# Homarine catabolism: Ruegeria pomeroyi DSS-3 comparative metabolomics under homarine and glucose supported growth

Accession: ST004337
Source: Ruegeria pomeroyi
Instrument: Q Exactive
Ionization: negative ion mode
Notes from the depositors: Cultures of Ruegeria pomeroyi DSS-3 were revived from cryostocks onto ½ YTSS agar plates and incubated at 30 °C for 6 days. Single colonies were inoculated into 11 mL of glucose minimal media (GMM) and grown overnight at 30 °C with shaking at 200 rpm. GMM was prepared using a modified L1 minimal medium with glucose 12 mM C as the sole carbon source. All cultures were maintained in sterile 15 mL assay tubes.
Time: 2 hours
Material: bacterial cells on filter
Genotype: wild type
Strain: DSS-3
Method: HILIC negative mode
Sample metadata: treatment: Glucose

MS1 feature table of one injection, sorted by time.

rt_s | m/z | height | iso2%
122 | 131.070 | 1.6e5 | -
122 | 152.046 | 6.1e4 | -
122 | 150.049 | 5.4e4 | -
122 | 190.073 | 4.6e4 | -
122 | 115.050 | 4.3e4 | -
122 | 122.966 | 4.1e4 | -
123 | 232.924 | 6.1e4 | -
124 | 138.066 | 1.4e5 | -
124 | 135.044 | 1.4e5 | -
124 | 76.987 | 7.3e4 | -
124 | 162.078 | 7.2e4 | -
124 | 363.130 | 6.5e4 | -
124 | 110.043 | 5.2e4 | -
124 | 123.067 | 4.4e4 | -
124 | 202.073 | 4.4e4 | -
124 | 174.078 | 4.2e4 | -
124 | 99.055 | 4.0e4 | -
125 | 195.082 | 5.3e4 | -
125 | 297.028 | 5.0e4 | -
125 | 250.145 | 3.5e4 | -
126 | 112.014 | 6.0e4 | -
126 | 351.130 | 5.3e4 | -
126 | 225.089 | 3.6e4 | -
127 | 136.051 | 2.2e5 | -
127 | 133.051 | 2.0e5 | -
127 | 111.055 | 1.4e5 | -
127 | 108.019 | 1.1e5 | -
127 | 121.040 | 9.6e4 | -
127 | 169.086 | 6.4e4 | -
127 | 98.035 | 6.2e4 | -
127 | 172.097 | 5.9e4 | -
127 | 90.009 | 5.5e4 | -
127 | 200.094 | 4.6e4 | -
127 | 135.030 | 4.0e4 | -
127 | 105.055 | 3.8e4 | -
129 | 169.008 | 3.4e5 | -
129 | 115.039 | 1.1e5 | -
129 | 185.081 | 1.0e5 | -
129 | 173.118 | 7.1e4 | -
129 | 193.108 | 6.6e4 | -
130 | 139.092 | 7.9e4 | -
130 | 207.102 | 7.7e4 | -
130 | 151.092 | 7.6e4 | -
131 | 76.011 | 5.0e4 | -
132 | 162.902 | 8.7e4 | -
132 | 164.899 | 7.1e4 | -
132 | 166.080 | 6.3e4 | -
132 | 241.073 | 6.1e4 | -
132 | 177.019 | 5.1e4 | -
132 | 206.163 | 5.1e4 | -
133 | 203.056 | 1.2e5 | -
133 | 189.077 | 8.1e4 | -
133 | 131.070 | 6.9e4 | -
133 | 74.990 | 5.6e4 | -
133 | 199.061 | 5.4e4 | -
133 | 227.056 | 5.2e4 | -
133 | 151.039 | 3.7e4 | -
133 | 110.043 | 3.5e4 | -
134 | 245.067 | 3.6e5 | -
134 | 265.129 | 3.1e5 | -
134 | 137.076 | 2.7e5 | -
134 | 136.070 | 1.4e5 | -
134 | 143.034 | 1.4e5 | -
134 | 109.010 | 1.3e5 | -
134 | 143.070 | 1.2e5 | -
134 | 129.055 | 1.2e5 | -
134 | 171.023 | 1.1e5 | -
134 | 159.102 | 1.1e5 | -
134 | 173.045 | 9.7e4 | -
134 | 259.082 | 9.0e4 | -
134 | 201.076 | 7.6e4 | -
134 | 312.171 | 7.4e4 | -
134 | 145.086 | 6.5e4 | -
134 | 187.097 | 5.6e4 | -
135 | 215.099 | 2.5e5 | -
135 | 61.017 | 1.5e5 | -
135 | 117.055 | 1.1e5 | -
135 | 431.207 | 8.8e4 | -
135 | 170.081 | 6.1e4 | -
135 | 150.001 | 5.9e4 | -
135 | 135.970 | 5.0e4 | -
135 | 870.317 | 4.6e4 | -
135 | 185.045 | 4.5e4 | -
135 | 216.108 | 4.2e4 | -
135 | 102.055 | 1.2e5 | -
135 | 169.097 | 8.8e4 | -
135 | 127.039 | 4.3e4 | -
136 | 152.046 | 4.6e4 | -
137 | 87.044 | 2.5e5 | -
137 | 221.080 | 1.0e5 | -
137 | 61.036 | 8.3e4 | -
138 | 233.066 | 3.7e5 | -
138 | 202.073 | 5.0e4 | -
138 | 108.995 | 4.9e4 | -
138 | 161.046 | 4.0e4 | -
139 | 213.074 | 1.3e5 | -
139 | 215.056 | 6.8e4 | -
139 | 123.901 | 3.9e4 | -
140 | 108.019 | 5.3e4 | -
140 | 88.987 | 3.7e4 | -
140 | 132.019 | 3.6e4 | -
140 | 146.035 | 3.5e4 | -
140 | 184.062 | 3.5e4 | -
140 | 110.024 | 3.5e4 | -
142 | 140.009 | 7.4e4 | -
143 | 61.026 | 4.6e4 | -
144 | 134.046 | 5.2e4 | -
145 | 146.965 | 4.9e4 | -
147 | 146.071 | 8.3e4 | -
147 | 90.009 | 7.5e4 | -
147 | 185.082 | 4.7e4 | -
147 | 161.082 | 4.6e4 | -
147 | 165.077 | 4.2e4 | -
147 | 135.055 | 4.1e4 | -
148 | 80.916 | 4.7e4 | -
148 | 94.029 | 3.9e4 | -
148 | 116.034 | 3.7e4 | -
149 | 85.998 | 4.9e4 | -
149 | 200.094 | 4.8e4 | -
149 | 133.040 | 4.7e4 | -
149 | 191.057 | 4.0e4 | -
149 | 226.907 | 3.5e4 | -
150 | 152.985 | 5.8e4 | -
151 | 87.019 | 5.2e4 | -
151 | 160.051 | 3.6e4 | -
151 | 274.093 | 4.9e4 | -
152 | 95.979 | 3.9e5 | -
152 | 96.959 | 3.0e5 | -
152 | 248.080 | 4.4e4 | -
153 | 119.060 | 4.6e4 | -
155 | 214.081 | 1.2e5 | -
157 | 61.037 | 3.8e4 | -
157 | 127.003 | 3.8e4 | -
158 | 146.965 | 3.8e4 | -
161 | 157.011 | 4.1e4 | -
161 | 206.162 | 3.7e4 | -
161 | 126.904 | 3.6e4 | -
161 | 339.200 | 3.5e4 | -
162 | 96.976 | 2.8e5 | -
162 | 61.017 | 1.6e5 | -
162 | 108.995 | 4.3e4 | -
163 | 206.046 | 4.1e4 | -
163 | 133.059 | 3.5e4 | -
165 | 174.078 | 3.5e4 | -
166 | 96.984 | 9.7e4 | -
167 | 101.034 | 3.9e4 | -
168 | 84.027 | 4.0e4 | -
168 | 85.039 | 3.6e4 | -
168 | 112.998 | 9.7e4 | -
168 | 123.066 | 5.6e4 | -
168 | 187.062 | 3.5e4 | -
169 | 116.024 | 4.8e4 | -
170 | 226.898 | 4.3e4 | -
171 | 135.055 | 5.4e4 | -
171 | 257.078 | 4.8e4 | -
171 | 123.019 | 4.7e4 | -
172 | 160.062 | 4.9e4 | -
172 | 146.024 | 4.1e4 | -
172 | 98.035 | 3.9e4 | -
173 | 61.017 | 1.4e5 | -
174 | 61.001 | 2.0e5 | -
174 | 61.009 | 3.7e4 | -
175 | 133.991 | 3.8e4 | -
176 | 171.102 | 4.0e4 | -
177 | 144.056 | 9.4e4 | -
177 | 208.934 | 4.4e4 | -
177 | 160.051 | 4.3e4 | -
177 | 82.960 | 3.9e4 | -
178 | 157.051 | 1.4e5 | -
178 | 159.067 | 1.3e5 | -
178 | 71.013 | 4.8e4 | -
178 | 165.077 | 4.5e4 | -
178 | 164.046 | 4.3e4 | -
178 | 474.286 | 4.2e4 | -
178 | 146.035 | 4.0e4 | -
179 | 188.092 | 1.3e5 | -
180 | 146.024 | 5.0e4 | -
181 | 61.017 | 1.1e5 | -
181 | 61.026 | 4.5e4 | -
182 | 61.036 | 7.5e4 | -
183 | 206.046 | 4.0e4 | -
184 | 96.976 | 3.2e5 | -
184 | 107.043 | 2.1e5 | -
184 | 133.051 | 1.9e5 | -
184 | 175.062 | 1.0e5 | -
184 | 69.008 | 9.5e4 | -
184 | 128.053 | 7.6e4 | -
184 | 119.024 | 5.3e4 | -
184 | 107.037 | 5.0e4 | -
184 | 108.039 | 4.7e4 | -
184 | 226.893 | 3.9e4 | -
185 | 171.067 | 1.3e5 | -
185 | 214.081 | 1.2e5 | -
185 | 111.019 | 9.8e4 | -
185 | 198.078 | 7.3e4 | -
185 | 162.078 | 7.2e4 | -
185 | 161.046 | 5.3e4 | -
185 | 89.013 | 5.1e4 | -
185 | 173.046 | 4.7e4 | -
185 | 78.918 | 3.5e4 | -
